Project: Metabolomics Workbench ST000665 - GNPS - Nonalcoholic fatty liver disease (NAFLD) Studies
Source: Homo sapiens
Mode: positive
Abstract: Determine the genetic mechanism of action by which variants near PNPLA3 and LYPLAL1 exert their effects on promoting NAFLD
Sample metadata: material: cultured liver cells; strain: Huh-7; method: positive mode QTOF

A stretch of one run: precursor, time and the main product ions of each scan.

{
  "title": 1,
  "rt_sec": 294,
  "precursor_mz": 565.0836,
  "moz": [116.9675, 159.0128, 195.0349, 252.9597, 268.9522, 294.9990, 310.9994, 329.0077, 353.0456, 371.0546, 565.0825],
  "intensity": [4, 1, 32, 1, 3, 1, 6, 12, 4, 100, 8]
}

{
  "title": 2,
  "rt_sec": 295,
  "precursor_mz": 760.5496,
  "moz": [184.0739, 337.2673, 339.2957, 341.3203, 439.3345, 566.4491, 601.5145, 619.5064, 619.5277, 702.3662, 702.4933, 724.4816, 742.5348, 760.5569],
  "intensity": [18, 1, 1, 1, 1, 2, 46, 1, 2, 1, 2, 1, 40, 100]
}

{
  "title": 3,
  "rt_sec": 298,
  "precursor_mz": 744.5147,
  "moz": [184.0751, 227.1785, 301.2318, 339.2912, 340.2895, 341.3016, 550.4202, 561.4399, 585.4870, 603.4920, 684.5089, 685.4606, 726.5013, 744.5090],
  "intensity": [10, 2, 2, 6, 4, 11, 2, 3, 69, 16, 2, 7, 100, 74]
}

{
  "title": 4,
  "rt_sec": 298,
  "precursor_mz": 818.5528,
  "moz": [184.0721, 301.2199, 341.3048, 477.3564, 479.3715, 602.3755, 635.4740, 641.5112, 659.5266, 677.5361, 757.5024, 782.5250, 800.5405, 818.5593],
  "intensity": [6, 2, 7, 4, 2, 2, 2, 10, 7, 4, 3, 4, 16, 100]
}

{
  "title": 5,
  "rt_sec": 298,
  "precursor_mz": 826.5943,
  "moz": [184.0728, 643.5141, 667.5283, 767.5017, 808.5811, 826.5895],
  "intensity": [21, 2, 1, 2, 70, 100]
}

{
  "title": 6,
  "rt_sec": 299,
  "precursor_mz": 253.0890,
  "moz": [59.0626, 88.9367, 114.9521, 116.9680, 134.9788, 152.9874, 195.0360, 253.0907],
  "intensity": [43, 3, 3, 71, 5, 2, 100, 10]
}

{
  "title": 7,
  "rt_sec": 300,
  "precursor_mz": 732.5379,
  "moz": [184.0728, 219.2067, 295.1610, 313.2731, 337.2748, 339.2870, 419.3265, 573.4872, 591.4952, 591.5388, 697.4979, 714.5053, 715.5096, 732.5276],
  "intensity": [14, 1, 1, 3, 6, 7, 2, 27, 11, 1, 1, 22, 1, 100]
}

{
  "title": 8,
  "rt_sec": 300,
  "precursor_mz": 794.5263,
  "moz": [184.0715, 339.2837, 526.4673, 611.4656, 635.5091, 650.4438, 709.5059, 709.5434, 735.4602, 751.4811, 776.4996, 776.5536, 794.5286],
  "intensity": [4, 1, 1, 16, 5, 1, 2, 2, 21, 1, 2, 4, 100]
}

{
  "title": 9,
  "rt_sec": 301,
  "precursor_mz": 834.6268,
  "moz": [184.0732, 574.4780, 651.4971, 675.5162, 758.5670, 772.4549, 774.1080, 775.4567, 775.4798, 776.5778, 816.5253, 816.5742, 816.5916, 831.8746],
  "intensity": [12, 2, 8, 1, 7, 2, 1, 2, 9, 100, 2, 3, 3, 2]
}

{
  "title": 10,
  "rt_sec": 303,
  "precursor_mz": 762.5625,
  "moz": [184.0729, 339.2867, 508.3446, 573.4873, 577.5248, 601.5086, 602.5172, 603.5218, 621.4888, 621.5337, 704.5199, 744.5500, 745.5038, 762.5601],
  "intensity": [19, 2, 1, 13, 2, 1, 1, 9, 5, 2, 1, 15, 2, 100]
}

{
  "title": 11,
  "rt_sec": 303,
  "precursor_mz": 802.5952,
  "moz": [184.0730, 643.5228, 784.5836, 800.0262, 802.5927],
  "intensity": [23, 1, 53, 1, 100]
}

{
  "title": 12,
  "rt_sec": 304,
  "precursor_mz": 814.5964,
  "moz": [184.0725, 311.2577, 337.2727, 339.2888, 361.2703, 363.2885, 625.5054, 629.5352, 673.5173, 755.4863, 756.5278, 779.5144, 796.5810, 797.5305],
  "intensity": [36, 4, 33, 10, 6, 25, 4, 7, 4, 4, 4, 7, 100, 21]
}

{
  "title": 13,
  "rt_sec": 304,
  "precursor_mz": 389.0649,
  "moz": [116.9678, 134.9786, 152.9878, 195.0362, 329.0053, 371.0548, 389.0663],
  "intensity": [29, 4, 2, 100, 1, 19, 6]
}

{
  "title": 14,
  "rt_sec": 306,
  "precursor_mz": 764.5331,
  "moz": [184.0731, 311.2593, 313.2784, 337.2776, 339.2907, 575.4946, 575.5226, 623.5051, 711.5004, 729.4821, 729.5057, 746.5608, 747.5181, 764.5339],
  "intensity": [12, 70, 5, 7, 96, 7, 3, 27, 4, 4, 6, 8, 36, 100]
}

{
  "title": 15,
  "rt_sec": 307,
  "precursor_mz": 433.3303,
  "moz": [59.0639, 71.0859, 85.1077, 88.0733, 141.1694, 149.0224, 195.0364, 197.0417, 237.0867, 239.0051, 275.1622, 398.3661, 416.2153, 433.3267],
  "intensity": [6, 15, 14, 5, 29, 100, 72, 8, 17, 63, 9, 5, 17, 95]
}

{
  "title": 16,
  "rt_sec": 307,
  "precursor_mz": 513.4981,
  "moz": [59.0640, 60.0682, 195.0354, 227.2190, 319.1972, 327.1971, 327.2200, 453.4357, 513.4998],
  "intensity": [14, 6, 12, 6, 2, 2, 2, 6, 100]
}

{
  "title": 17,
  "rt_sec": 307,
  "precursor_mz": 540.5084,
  "moz": [225.2318, 226.2153, 243.2437, 253.2622, 254.2483, 270.2809, 271.2753, 282.2818, 327.2020, 346.3374, 435.4348, 453.4439, 523.3954, 540.5077],
  "intensity": [4, 9, 7, 7, 15, 10, 12, 6, 8, 5, 4, 100, 4, 15]
}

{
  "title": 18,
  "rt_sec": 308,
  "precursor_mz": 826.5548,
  "moz": [184.0726, 325.2773, 327.2900, 337.2721, 339.2846, 375.2907, 385.2745, 549.4869, 667.5222, 767.5149, 808.5811, 809.5258],
  "intensity": [27, 2, 8, 1, 2, 2, 6, 5, 2, 2, 100, 5]
}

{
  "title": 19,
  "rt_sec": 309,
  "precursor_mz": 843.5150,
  "moz": [184.0734, 185.0790, 195.0366, 339.2933, 385.2720, 407.2541, 459.2451, 505.2313, 684.5239, 783.4494, 825.5247, 825.5744, 840.8824, 843.5125],
  "intensity": [10, 2, 1, 2, 1, 2, 10, 16, 1, 1, 1, 8, 2, 100]
}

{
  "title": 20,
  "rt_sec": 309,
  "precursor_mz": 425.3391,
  "moz": [59.0629, 135.1200, 147.1174, 149.0219, 150.0255, 189.1628, 207.1733, 217.1948, 238.9983, 295.1934, 313.1827, 365.2245, 408.3315, 425.3388],
  "intensity": [2, 3, 7, 2, 3, 3, 2, 4, 4, 2, 2, 5, 8, 100]
}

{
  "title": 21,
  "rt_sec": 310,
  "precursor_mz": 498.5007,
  "moz": [197.2012, 198.1852, 215.2135, 225.2325, 226.2176, 254.2491, 271.2732, 281.2941, 282.2803, 299.3069, 311.2606, 372.9705, 453.4422, 463.3856],
  "intensity": [13, 19, 7, 4, 9, 8, 5, 6, 17, 7, 12, 6, 100, 4]
}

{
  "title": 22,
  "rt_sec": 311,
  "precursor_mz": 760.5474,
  "moz": [184.0734, 337.2764, 339.2883, 575.4964, 601.5175, 618.5092, 619.4731, 619.5226, 697.5184, 700.5478, 702.5055, 742.5349, 760.5511],
  "intensity": [24, 1, 1, 2, 52, 1, 1, 6, 2, 1, 22, 56, 100]
}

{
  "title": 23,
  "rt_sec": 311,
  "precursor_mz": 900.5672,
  "moz": [184.0719, 623.5029, 783.5607, 796.4904, 801.5696, 824.5604, 824.5996, 838.5425, 840.4946, 842.5922, 882.6100, 883.5261, 883.5720, 900.5734],
  "intensity": [6, 100, 4, 7, 15, 4, 4, 4, 12, 29, 8, 12, 4, 87]
}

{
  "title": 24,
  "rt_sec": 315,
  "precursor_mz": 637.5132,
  "moz": [59.0615, 59.0669, 195.0372, 339.2900, 522.4495, 602.4697, 635.3378, 637.5152],
  "intensity": [14, 7, 11, 2, 8, 3, 9, 100]
}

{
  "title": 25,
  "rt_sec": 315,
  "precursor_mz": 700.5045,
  "moz": [86.0995, 146.9853, 184.0735, 313.2816, 515.4647, 516.4705, 516.4943, 517.4624, 517.4916, 559.4736, 640.4630, 641.4230, 641.4621, 675.5523],
  "intensity": [11, 8, 89, 5, 31, 39, 5, 28, 25, 33, 33, 5, 100, 8]
}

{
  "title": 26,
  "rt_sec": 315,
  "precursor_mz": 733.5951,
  "moz": [184.0732, 592.4941, 675.5414, 733.5929],
  "intensity": [35, 1, 100, 12]
}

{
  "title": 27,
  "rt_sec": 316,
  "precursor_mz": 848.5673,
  "moz": [184.0736, 665.5060, 789.4979, 790.5826, 818.5094, 830.5692, 848.5745],
  "intensity": [2, 11, 21, 1, 1, 4, 100]
}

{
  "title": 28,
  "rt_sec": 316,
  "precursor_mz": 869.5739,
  "moz": [184.0726, 675.5417, 697.5206, 869.5651],
  "intensity": [22, 100, 3, 19]
}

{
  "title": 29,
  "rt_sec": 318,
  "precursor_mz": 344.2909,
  "moz": [152.0618, 153.0706, 215.0263, 228.0936, 229.1003, 233.0356, 251.0476, 314.2455, 327.0044, 327.0780, 327.2014, 328.2638, 329.2690, 344.2946],
  "intensity": [4, 3, 4, 2, 1, 3, 3, 1, 2, 68, 4, 10, 4, 100]
}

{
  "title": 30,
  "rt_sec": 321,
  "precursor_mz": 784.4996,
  "moz": [184.0728, 245.2266, 269.2252, 313.2743, 339.2898, 341.3051, 343.2647, 599.5012, 625.5160, 643.5284, 724.5341, 726.5137, 766.5345],
  "intensity": [8, 1, 3, 1, 15, 2, 1, 14, 66, 6, 1, 1, 100]
}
